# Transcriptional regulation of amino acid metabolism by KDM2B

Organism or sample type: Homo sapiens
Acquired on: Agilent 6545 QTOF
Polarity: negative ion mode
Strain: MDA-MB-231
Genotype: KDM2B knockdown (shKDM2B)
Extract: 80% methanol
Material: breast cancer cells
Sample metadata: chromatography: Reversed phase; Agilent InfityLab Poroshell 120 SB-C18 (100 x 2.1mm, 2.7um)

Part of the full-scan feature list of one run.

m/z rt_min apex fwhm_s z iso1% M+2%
319.922 1.21 2.5e5 4 - - -
453.912 1.21 2.4e5 3 - - -
564.782 1.21 2.4e5 3 - - -
521.819 1.21 2.3e5 3 - - -
459.819 1.21 2.1e5 3 - - -
241.921 1.21 2.0e5 3 - - -
299.880 1.21 1.9e5 3 - - -
175.024 1.21 1.9e5 3 - - -
189.988 1.21 1.6e5 4 - - -
233.968 1.21 1.4e5 3 - - -
308.802 1.21 7.7e4 7 - - -
463.860 1.22 3.2e5 3 - - -
395.953 1.22 3.1e5 3 - - -
455.909 1.22 2.9e5 3 - - -
440.894 1.22 2.8e5 3 - - -
337.995 1.22 2.8e5 3 - - -
395.097 1.22 2.7e5 3 - - -
230.858 1.22 2.6e5 5 - - -
325.960 1.22 2.3e5 3 - - -
316.013 1.22 2.1e5 3 - - -
382.935 1.22 2.1e5 3 - - -
301.925 1.22 2.1e5 3 - - -
513.868 1.22 2.1e5 3 - - -
397.950 1.22 1.8e5 3 - - -
439.882 1.22 1.6e5 3 - - -
583.820 1.22 1.6e5 4 - - -
350.031 1.22 1.5e5 4 - - -
398.099 1.22 1.3e5 3 - - -
515.912 1.22 1.3e5 3 - - -
519.824 1.22 1.1e5 3 - - -
359.884 1.22 1.1e5 3 - - -
442.938 1.22 1.1e5 3 - - -
129.018 1.22 1.0e5 5 - - -
190.904 1.22 1.0e5 6 - - -
110.000 1.22 9.1e4 4 - - -
345.089 1.22 9.0e4 5 - - -
346.924 1.22 8.1e4 3 - - -
323.080 1.23 3.2e5 3 - - -
383.919 1.23 3.2e5 5 - - -
414.784 1.23 3.0e5 3 - - -
505.923 1.23 2.8e5 2 - - -
290.861 1.23 2.8e5 3 - - -
510.865 1.23 2.4e5 3 - - -
306.968 1.23 2.3e5 3 - - -
523.864 1.23 2.2e5 3 - - -
474.788 1.23 2.2e5 3 - - -
342.875 1.23 2.1e5 5 - - -
256.876 1.23 2.0e5 5 - - -
172.898 1.23 2.0e5 5 - - -
574.760 1.23 2.0e5 3 - - -
508.868 1.23 1.9e5 3 - - -
501.881 1.23 1.7e5 3 - - -
354.073 1.23 1.7e5 3 - - -
294.069 1.23 1.6e5 4 - - -
457.954 1.23 1.6e5 3 - - -
441.878 1.23 1.6e5 3 - - -
632.720 1.23 1.6e5 3 - - -
594.748 1.23 1.6e5 3 - - -
378.013 1.23 1.5e5 3 - - -
356.825 1.23 1.4e5 4 - - -
435.972 1.23 1.3e5 2 - - -
373.971 1.23 1.2e5 3 - - -
585.867 1.23 1.2e5 4 - - -
284.916 1.23 1.1e5 3 - - -
189.034 1.23 1.0e5 4 - - -
421.782 1.23 9.8e4 3 - - -
423.032 1.23 8.6e4 4 - - -
690.678 1.23 8.5e4 3 - - -
429.753 1.23 7.5e4 4 - - -
163.024 1.23 6.9e4 4 - - -
576.805 1.24 2.8e5 3 - - -
372.864 1.24 2.7e5 3 - - -
554.824 1.24 2.4e5 3 - - -
532.842 1.24 2.4e5 3 - - -
232.902 1.24 2.2e5 3 - - -
300.049 1.24 2.2e5 6 - - -
365.073 1.24 1.7e5 4 - - -
634.764 1.24 1.4e5 3 - - -
199.018 1.24 1.4e5 6 - - -
516.803 1.24 1.3e5 3 - - -
212.023 1.24 1.3e5 6 - - -
592.701 1.24 1.3e5 5 - - -
476.783 1.24 1.2e5 5 - - -
428.779 1.24 1.2e5 5 - - -
405.092 1.24 1.2e5 3 - - -
523.077 1.24 1.1e5 6 - - -
596.744 1.24 1.1e5 3 - - -
650.661 1.24 1.1e5 3 - - -
374.861 1.24 1.0e5 3 - - -
426.781 1.24 8.7e4 4 - - -
152.001 1.25 1.6e5 3 - - -
428.058 1.25 1.4e5 3 - - -
282.065 1.25 1.3e5 4 - - -
824.011 1.25 1.1e5 4 - - -
406.076 1.25 9.8e4 4 - - -
193.999 1.25 8.2e4 5 - - -
173.021 1.25 7.2e4 4 - - -
486.017 1.25 6.5e4 3 - - -
195.991 1.27 2.8e5 5 - - -
377.086 1.27 1.8e5 5 - - -
257.811 1.27 9.4e4 4 - - -
259.808 1.27 8.1e4 8 - - -
540.431 1.27 6.7e4 6 - - -
122.975 1.27 6.2e4 3 - - -
925.935 1.27 4.6e4 8 - - -
685.008 1.27 4.4e4 4 - - -
343.956 1.28 3.2e5 3 - - -
463.916 1.28 2.9e5 3 - - -
184.985 1.28 2.6e5 7 - - -
805.976 1.28 2.5e5 8 1 23 35
285.998 1.28 2.4e5 2 - - -
341.913 1.28 2.1e5 3 - - -
281.956 1.28 1.8e5 3 - - -
461.873 1.28 1.7e5 3 - - -
245.979 1.28 1.7e5 3 - - -
366.057 1.28 1.6e5 3 - - -
188.020 1.28 1.6e5 4 - - -
867.974 1.28 1.6e5 4 - - -
523.872 1.28 1.6e5 2 - - -
233.078 1.28 1.5e5 6 - - -
339.915 1.28 1.5e5 3 - - -
307.980 1.28 1.4e5 3 - - -
863.932 1.28 1.3e5 8 - - -
511.452 1.28 1.2e5 6 - - -
267.963 1.28 1.1e5 4 - - -
577.789 1.28 1.1e5 3 - - -
222.008 1.28 1.0e5 3 - - -
250.021 1.28 8.4e4 3 - - -
569.387 1.28 7.1e4 7 - - -
455.833 1.28 6.8e4 3 - - -
365.939 1.28 6.7e4 3 - - -
379.083 1.28 6.6e4 5 - - -
515.788 1.28 6.5e4 3 - - -
368.055 1.28 5.2e4 3 - - -
376.019 1.28 5.0e4 4 - - -
367.936 1.28 4.9e4 3 - - -
570.410 1.28 4.7e4 5 - - -
541.430 1.28 4.5e4 5 - - -
229.989 1.28 3.6e4 4 - - -
344.076 1.29 1.5e5 5 - - -
704.051 1.29 1.5e5 7 - - -
566.051 1.29 1.4e5 17 - - -
759.127 1.29 1.2e5 3 - - -
305.935 1.29 1.0e5 3 - - -
539.410 1.29 1.0e5 7 - - -
457.830 1.29 1.0e5 3 - - -
158.846 1.29 8.4e4 7 - - -
470.983 1.29 6.3e4 19 - - -
226.949 1.29 5.6e4 7 - - -
161.841 1.29 4.8e4 4 - - -
193.815 1.30 2.6e5 6 - - -
292.828 1.30 1.9e5 6 - - -
283.079 1.30 1.7e5 5 - - -
286.772 1.30 1.6e5 4 - - -
200.805 1.30 5.8e4 6 - - -
677.047 1.30 4.7e4 5 - - -
192.033 1.31 2.9e5 7 - - -
149.044 1.31 1.9e5 6 - - -
234.992 1.31 1.8e5 3 - - -
178.036 1.31 9.2e4 3 - - -
236.989 1.31 6.5e4 3 - - -
294.949 1.31 6.1e4 3 - - -
540.408 1.31 6.0e4 6 - - -
169.833 1.31 4.9e4 4 - - -
444.674 1.32 2.4e5 6 - - -
274.105 1.32 1.7e5 6 - - -
360.971 1.32 1.4e5 7 - - -
657.037 1.32 1.0e5 7 1 55 -
510.429 1.32 1.0e5 8 - - -
577.357 1.32 9.1e4 5 - - -
460.955 1.32 9.0e4 19 - - -
114.055 1.32 9.0e4 10 - - -
266.088 1.32 8.3e4 3 - - -
538.387 1.32 7.5e4 7 - - -
865.932 1.32 7.2e4 8 - - -
189.087 1.32 6.8e4 3 - - -
458.652 1.32 5.9e4 7 - - -
597.368 1.32 5.6e4 7 - - -
576.566 1.32 5.1e4 6 - - -
644.575 1.32 4.8e4 6 - - -
484.933 1.32 4.4e4 5 - - -
646.620 1.32 4.3e4 3 - - -
221.060 1.32 3.9e4 3 - - -
567.053 1.32 3.8e4 6 - - -
457.687 1.32 3.8e4 3 - - -
555.636 1.32 3.5e4 3 - - -
469.699 1.32 3.4e4 4 - - -
425.081 1.34 1.9e5 5 - - -
424.977 1.34 1.3e5 20 - - -
508.409 1.34 1.1e5 6 - - -
402.689 1.34 1.0e5 6 - - -
562.590 1.34 1.0e5 4 - - -
509.430 1.34 9.4e4 6 - - -
537.388 1.34 8.6e4 8 - - -
568.389 1.34 8.3e4 6 - - -
400.692 1.34 7.6e4 8 - - -
447.063 1.34 7.3e4 4 - - -
522.954 1.34 7.0e4 10 - - -
506.388 1.34 7.0e4 6 - - -
566.368 1.34 6.9e4 8 - - -
460.648 1.34 6.6e4 7 - - -
535.368 1.34 6.0e4 6 - - -
565.346 1.34 5.7e4 5 - - -
397.730 1.34 5.6e4 4 - - -
518.607 1.34 5.5e4 6 - - -
607.336 1.34 5.4e4 6 - - -
418.930 1.34 5.2e4 6 - - -
466.705 1.34 5.0e4 4 - - -
464.690 1.34 4.5e4 3 - - -
458.948 1.34 4.5e4 5 - - -
578.563 1.34 4.2e4 3 - - -
688.538 1.34 4.1e4 6 - - -
484.671 1.34 3.7e4 3 - - -
393.908 1.34 3.6e4 5 - - -
455.690 1.34 3.5e4 3 - - -
618.552 1.34 3.4e4 4 - - -
765.957 1.34 3.2e4 4 - - -
801.933 1.35 1.7e5 8 1 32 96
560.592 1.35 1.4e5 6 - - -
482.936 1.35 9.5e4 11 - - -
480.452 1.35 8.5e4 4 - - -
440.681 1.35 7.9e4 6 - - -
628.559 1.35 7.5e4 5 - - -
536.367 1.35 7.2e4 4 - - -
564.346 1.35 6.3e4 6 - - -
115.039 1.35 5.9e4 7 - - -
497.679 1.35 5.3e4 6 - - -
516.611 1.35 4.5e4 4 - - -
623.304 1.35 4.2e4 4 - - -
486.667 1.35 4.2e4 5 - - -
714.995 1.35 4.1e4 4 - - -
519.400 1.35 3.3e4 4 - - -
261.073 1.36 2.1e5 7 - - -
418.113 1.36 1.9e5 4 - - -
140.912 1.36 1.8e5 7 - - -
405.034 1.36 1.5e5 4 - - -
587.030 1.36 1.5e5 19 1 23 -
209.833 1.36 1.4e5 6 - - -
338.786 1.36 8.6e4 6 - - -
407.031 1.36 8.5e4 4 - - -
586.616 1.36 8.1e4 6 - - -
409.076 1.36 7.9e4 6 - - -
861.888 1.36 7.8e4 7 - - -
859.893 1.36 7.7e4 7 - - -
567.366 1.36 7.3e4 6 - - -
420.110 1.36 6.9e4 3 - - -
707.997 1.36 6.4e4 7 - - -
578.357 1.36 6.4e4 5 - - -
479.429 1.36 6.3e4 6 - - -
594.325 1.36 5.8e4 6 - - -
715.995 1.36 5.6e4 4 - - -
157.862 1.36 5.2e4 5 - - -
548.378 1.36 5.1e4 5 - - -
644.031 1.36 5.0e4 6 - - -
657.538 1.36 4.7e4 5 2 121 -
606.336 1.36 4.4e4 6 - - -
540.895 1.36 4.4e4 6 - - -
499.676 1.36 4.2e4 4 - - -
215.868 1.36 4.1e4 3 - - -
464.989 1.36 3.6e4 5 - - -
441.718 1.36 3.5e4 3 - - -
276.833 1.37 2.0e5 3 - - -
357.105 1.37 1.1e5 5 - - -
201.053 1.37 1.1e5 4 - - -
696.045 1.37 7.5e4 8 - - -
742.219 1.37 5.4e4 4 - - -
223.848 1.37 4.7e4 3 - - -
244.898 1.37 4.6e4 4 - - -
477.409 1.37 4.0e4 4 - - -
221.852 1.37 4.0e4 4 - - -
377.086 1.38 1.2e5 4 - - -
230.900 1.38 9.8e4 4 - - -
296.890 1.38 9.0e4 3 - - -
247.093 1.38 8.9e4 4 - - -
205.035 1.38 6.2e4 9 - - -
306.920 1.38 5.4e4 4 - - -
302.856 1.38 3.7e4 4 - - -
236.023 1.39 2.8e5 5 - - -
580.166 1.39 2.4e5 3 1 19 37
162.040 1.39 1.3e5 4 - - -
157.026 1.39 7.8e4 6 - - -
578.014 1.39 6.6e4 4 - - -
539.140 1.39 6.3e4 6 - - -
589.005 1.39 4.4e4 8 - - -
379.083 1.39 4.1e4 3 - - -
387.114 1.39 4.1e4 3 - - -
380.004 1.41 3.1e5 4 - - -
189.020 1.41 2.8e5 3 - - -
538.031 1.41 2.6e5 3 - - -
621.881 1.41 2.5e5 4 - - -
623.878 1.41 2.3e5 4 - - -
579.029 1.41 2.0e5 6 - - -
158.013 1.41 1.5e5 8 - - -
326.065 1.41 1.3e5 3 - - -
386.017 1.41 1.3e5 3 - - -
290.089 1.41 1.2e5 3 - - -
683.502 1.41 1.2e5 3 - - -
162.977 1.41 1.2e5 9 - - -
132.029 1.41 1.1e5 4 - - -
420.024 1.41 1.0e5 3 - - -
498.980 1.41 1.0e5 4 - - -
187.037 1.41 1.0e5 4 - - -
456.076 1.41 9.7e4 4 - - -
211.001 1.41 7.8e4 4 - - -
391.919 1.41 7.7e4 4 - - -
713.481 1.41 7.1e4 4 - - -
437.963 1.41 7.1e4 4 - - -
616.024 1.41 6.9e4 4 - - -
318.094 1.41 6.6e4 4 - - -
196.072 1.41 6.0e4 3 - - -
304.034 1.41 6.0e4 3 - - -
590.194 1.41 5.6e4 3 - - -
476.024 1.41 5.1e4 3 - - -
424.007 1.41 4.3e4 4 - - -
601.010 1.41 3.7e4 7 - - -
151.060 1.41 3.5e4 3 - - -
538.963 1.41 3.4e4 8 - - -
477.985 1.42 2.3e5 3 - - -
233.078 1.42 2.1e5 3 - - -
919.000 1.42 2.0e5 3 1 22 -
243.027 1.42 1.8e5 3 - - -
627.923 1.42 1.2e5 4 - - -
299.037 1.42 1.0e5 3 - - -
749.076 1.42 8.9e4 3 - - -
933.019 1.42 8.5e4 4 - - -
376.100 1.42 6.8e4 4 - - -
458.051 1.42 6.8e4 5 - - -
336.051 1.42 6.7e4 4 - - -
580.049 1.42 6.7e4 3 - - -
487.988 1.42 6.4e4 5 - - -
508.964 1.42 6.3e4 3 - - -
478.487 1.42 5.4e4 3 - - -
466.470 1.42 5.1e4 3 - - -
978.957 1.42 4.5e4 3 - - -
638.031 1.42 3.8e4 6 - - -
287.995 1.43 2.4e5 6 - - -
481.978 1.43 2.2e5 10 - - -
575.952 1.43 1.6e5 4 - - -
955.004 1.43 1.6e5 4 - - -
639.030 1.43 1.5e5 3 - - -
869.048 1.43 1.5e5 3 - - -
891.031 1.43 1.4e5 3 - - -
661.013 1.43 6.7e4 5 - - -
122.023 1.43 5.3e4 20 - - -
492.461 1.43 4.5e4 4 2 81 -
250.928 1.44 3.0e5 3 - - -
119.034 1.44 2.8e5 6 - - -
625.948 1.44 2.5e5 7 - - -
235.027 1.44 2.0e5 4 - - -
647.930 1.44 1.7e5 8 - - -
561.977 1.44 1.5e5 6 1 18 -
501.974 1.44 1.4e5 6 - - -
216.019 1.44 1.3e5 3 - - -
274.025 1.44 1.2e5 3 - - -
267.036 1.44 1.2e5 2 - - -
308.888 1.44 1.1e5 3 - - -
539.995 1.44 1.0e5 4 - - -
579.917 1.44 8.9e4 6 - - -
661.993 1.44 8.6e4 3 - - -
581.915 1.44 8.1e4 5 - - -
772.041 1.44 8.1e4 3 - - -
764.052 1.44 8.0e4 4 - - -
669.912 1.44 7.9e4 9 - - -
510.006 1.44 7.9e4 6 - - -
247.026 1.44 7.1e4 3 - - -
225.994 1.44 6.9e4 4 - - -
543.943 1.44 6.8e4 8 - - -
701.989 1.44 6.7e4 3 - - -
203.103 1.44 6.2e4 3 - - -
372.932 1.44 5.7e4 4 - - -
265.038 1.44 5.5e4 3 - - -
517.968 1.44 5.1e4 6 - - -
465.983 1.44 4.6e4 6 - - -
800.027 1.44 4.6e4 4 - - -
762.077 1.44 4.2e4 3 - - -
617.940 1.44 4.0e4 11 - - -
601.902 1.44 3.8e4 3 - - -
521.959 1.45 2.7e5 6 - - -
421.007 1.45 2.4e5 4 - - -
346.021 1.45 2.1e5 4 - - -
310.932 1.45 2.0e5 4 - - -
482.962 1.45 1.3e5 14 - - -
140.995 1.45 9.7e4 4 - - -
332.914 1.45 9.5e4 3 - - -
280.943 1.45 9.3e4 5 - - -
440.942 1.45 9.1e4 4 - - -
496.906 1.45 7.8e4 4 - - -
595.959 1.45 7.7e4 13 - - -
368.891 1.45 7.3e4 4 - - -
312.929 1.45 6.7e4 3 - - -
485.102 1.45 6.3e4 5 - - -
705.956 1.45 5.8e4 3 - - -
234.030 1.45 5.3e4 4 - - -
257.879 1.45 5.2e4 4 - - -
297.071 1.45 5.1e4 6 - - -
370.888 1.45 4.4e4 4 - - -
822.008 1.45 4.3e4 4 - - -
293.856 1.45 3.9e4 3 - - -
784.062 1.45 3.3e4 3 - - -
639.873 1.45 3.3e4 6 - - -
